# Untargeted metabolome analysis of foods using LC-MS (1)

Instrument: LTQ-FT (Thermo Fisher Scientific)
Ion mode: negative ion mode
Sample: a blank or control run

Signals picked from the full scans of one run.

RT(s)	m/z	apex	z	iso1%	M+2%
6187	525.417	8.9e2	-	-	-
6187	433.318	8.5e2	-	-	-
6187	421.227	7.9e2	-	-	-
6187	1265.307	7.8e2	-	-	-
6187	609.475	6.9e2	-	-	-
6190	599.381	1.9e3	1	37	-
6190	723.515	1.3e3	-	-	-
6190	455.279	1.2e3	-	-	-
6190	279.164	1.2e3	-	-	-
6190	743.527	9.7e2	-	-	-
6190	544.968	9.3e2	-	-	-
6190	467.375	9.2e2	-	-	-
6190	748.532	8.9e2	-	-	-
6190	705.428	7.1e2	-	-	-
6192	468.236	1.3e3	-	-	-
6192	443.235	9.1e2	-	-	-
6192	251.072	9.0e2	-	-	-
6192	449.382	8.6e2	-	-	-
6192	655.481	7.7e2	-	-	-
6192	571.350	7.7e2	-	-	-
6192	1249.316	6.9e2	-	-	-
6195	920.698	2.0e3	-	-	-
6195	460.358	1.7e3	-	-	-
6195	447.237	1.3e3	-	-	-
6195	712.541	1.3e3	-	-	-
6195	448.300	1.1e3	-	-	-
6195	513.303	1.1e3	-	-	-
6195	756.514	9.7e2	-	-	-
6195	470.243	9.1e2	-	-	-
6195	475.329	8.4e2	-	-	-
6198	576.325	1.4e3	-	-	-
6198	570.199	1.1e3	-	-	-
6198	963.544	8.2e2	-	-	-
6198	542.159	8.1e2	-	-	-
6198	787.520	7.5e2	-	-	-
6198	343.231	7.2e2	-	-	-
6198	681.482	7.0e2	-	-	-
6198	236.097	6.6e2	-	-	-
6198	1094.936	6.5e2	-	-	-
6198	127.332	6.3e2	-	-	-
6201	532.132	1.6e3	-	-	-
6201	868.451	1.6e3	-	-	-
6201	601.347	1.4e3	-	-	-
6201	441.281	1.3e3	-	-	-
6201	549.526	1.2e3	-	-	-
6201	552.189	1.2e3	-	-	-
6201	811.525	9.2e2	-	-	-
6201	509.280	9.1e2	-	-	-
6201	680.504	8.9e2	-	-	-
6201	681.533	5.9e2	-	-	-
6203	836.480	1.7e3	1	62	-
6203	826.451	1.3e3	-	-	-
6203	613.835	1.1e3	-	-	-
6203	584.358	1.0e3	-	-	-
6203	471.260	9.0e2	-	-	-
6203	358.251	6.4e2	-	-	-
6206	715.539	1.2e3	-	-	-
6206	468.236	1.1e3	-	-	-
6206	430.974	1.0e3	-	-	-
6206	534.129	9.9e2	-	-	-
6206	687.543	8.8e2	-	-	-
6206	593.553	8.6e2	-	-	-
6206	595.240	8.0e2	-	-	-
6206	567.340	7.6e2	-	-	-
6206	453.261	7.1e2	-	-	-
6209	496.351	1.6e3	-	-	-
6209	405.265	1.4e3	-	-	-
6209	544.281	1.3e3	-	-	-
6209	1109.982	9.2e2	-	-	-
6209	450.790	8.0e2	-	-	-
6209	450.226	7.9e2	-	-	-
6209	1165.992	7.7e2	-	-	-
6209	437.364	7.6e2	-	-	-
6209	750.708	7.0e2	-	-	-
6209	769.489	6.7e2	-	-	-
6212	424.947	2.0e3	-	-	-
6212	425.364	1.2e3	-	-	-
6212	660.311	1.1e3	-	-	-
6212	439.220	9.4e2	-	-	-
6212	502.288	9.4e2	-	-	-
6212	489.193	8.6e2	-	-	-
6215	920.680	1.5e3	-	-	-
6215	459.370	1.2e3	-	-	-
6215	566.347	1.1e3	-	-	-
6215	634.295	8.1e2	-	-	-
6215	472.278	7.8e2	-	-	-
6215	475.233	6.8e2	-	-	-
6217	756.532	1.7e3	-	-	-
6217	690.488	8.6e2	-	-	-
6217	368.283	8.5e2	-	-	-
6217	595.298	8.3e2	-	-	-
6217	819.491	7.6e2	-	-	-
6217	555.267	6.7e2	-	-	-
6220	787.500	1.2e3	-	-	-
6220	506.380	1.1e3	-	-	-
6220	464.278	1.1e3	-	-	-
6220	381.338	8.9e2	-	-	-
6220	539.272	7.2e2	-	-	-
6223	381.260	9.6e2	-	-	-
6223	579.537	9.4e2	-	-	-
6223	406.290	7.8e2	-	-	-
6223	641.428	7.2e2	-	-	-
6223	565.613	7.2e2	-	-	-
6223	431.229	6.0e2	-	-	-
6223	815.497	5.2e2	-	-	-
6226	747.547	1.9e3	-	-	-
6226	653.501	7.5e2	-	-	-
6226	481.230	6.2e2	-	-	-
6229	1348.938	1.6e3	-	-	-
6229	635.288	1.2e3	-	-	-
6229	751.565	9.2e2	-	-	-
6229	525.417	7.8e2	-	-	-
6229	450.789	7.5e2	-	-	-
6229	720.573	6.7e2	-	-	-
6232	755.510	1.9e3	-	-	-
6232	368.290	9.7e2	-	-	-
6232	537.348	8.4e2	-	-	-
6232	522.230	7.5e2	-	-	-
6232	670.715	7.1e2	-	-	-
6232	298.247	6.0e2	-	-	-
6234	424.929	1.7e3	-	-	-
6234	394.575	1.7e3	-	-	-
6234	460.339	1.1e3	-	-	-
6234	705.573	9.1e2	-	-	-
6234	507.204	6.1e2	-	-	-
6237	460.363	1.5e3	-	-	-
6237	502.288	1.1e3	-	-	-
6237	761.599	5.6e2	-	-	-
6240	449.313	1.3e3	-	-	-
6240	748.550	1.0e3	-	-	-
6240	757.505	8.0e2	-	-	-
6240	367.247	7.8e2	-	-	-
6240	519.965	7.2e2	-	-	-
6240	567.304	7.0e2	-	-	-
6240	565.449	5.3e2	-	-	-
6243	493.285	1.4e3	-	-	-
6243	757.525	1.3e3	-	-	-
6243	479.324	9.1e2	-	-	-
6243	340.204	8.8e2	-	-	-
6243	675.668	6.7e2	-	-	-
6243	471.262	6.7e2	-	-	-
6243	697.492	6.2e2	-	-	-
6243	560.179	6.2e2	-	-	-
6246	1381.013	2.1e3	-	-	-
6246	424.943	1.9e3	-	-	-
6246	424.938	1.6e3	-	-	-
6246	920.691	1.6e3	-	-	-
6246	1104.821	1.4e3	-	-	-
6246	403.265	1.3e3	-	-	-
6246	782.547	1.2e3	1	57	-
6246	749.705	1.1e3	-	-	-
6246	609.475	7.7e2	-	-	-
6246	544.968	7.6e2	-	-	-
6246	656.556	6.4e2	-	-	-
6248	641.574	9.0e2	-	-	-
6248	251.072	8.8e2	-	-	-
6248	403.217	7.1e2	-	-	-
6248	471.334	6.5e2	-	-	-
6251	502.216	1.3e3	-	-	-
6251	742.535	1.3e3	-	-	-
6251	459.370	1.2e3	-	-	-
6251	736.560	1.0e3	-	-	-
6251	691.530	1.0e3	-	-	-
6251	460.373	9.1e2	-	-	-
6251	598.319	8.1e2	-	-	-
6251	449.382	7.0e2	-	-	-
6251	555.267	6.0e2	-	-	-
6251	787.559	5.9e2	-	-	-
6254	446.243	1.9e3	-	-	-
6254	601.348	1.2e3	-	-	-
6254	579.303	8.2e2	-	-	-
6254	575.249	6.9e2	-	-	-
6254	551.433	6.2e2	-	-	-
6257	711.537	2.0e3	-	-	-
6257	627.413	1.4e3	-	-	-
6257	533.389	1.2e3	-	-	-
6257	773.521	7.9e2	-	-	-
6257	327.291	6.5e2	-	-	-
6257	435.224	5.3e2	-	-	-
6260	1265.307	1.0e3	-	-	-
6260	667.517	1.0e3	-	-	-
6260	472.278	8.6e2	-	-	-
6260	303.200	7.5e2	-	-	-
6260	593.553	5.6e2	-	-	-
6260	473.307	5.2e2	-	-	-
6263	442.267	8.0e2	-	-	-
6263	511.401	7.5e2	-	-	-
6263	706.682	6.8e2	-	-	-
6263	443.302	5.5e2	-	-	-
6265	394.600	1.7e3	-	-	-
6265	569.366	1.3e3	-	-	-
6265	448.301	1.2e3	-	-	-
6265	475.329	8.6e2	-	-	-
6265	489.194	7.9e2	-	-	-
6265	343.232	5.6e2	-	-	-
6268	429.214	1.4e3	-	-	-
6268	1044.245	1.2e3	-	-	-
6268	463.232	6.3e2	-	-	-
6268	557.311	5.9e2	-	-	-
6271	1025.257	1.3e3	-	-	-
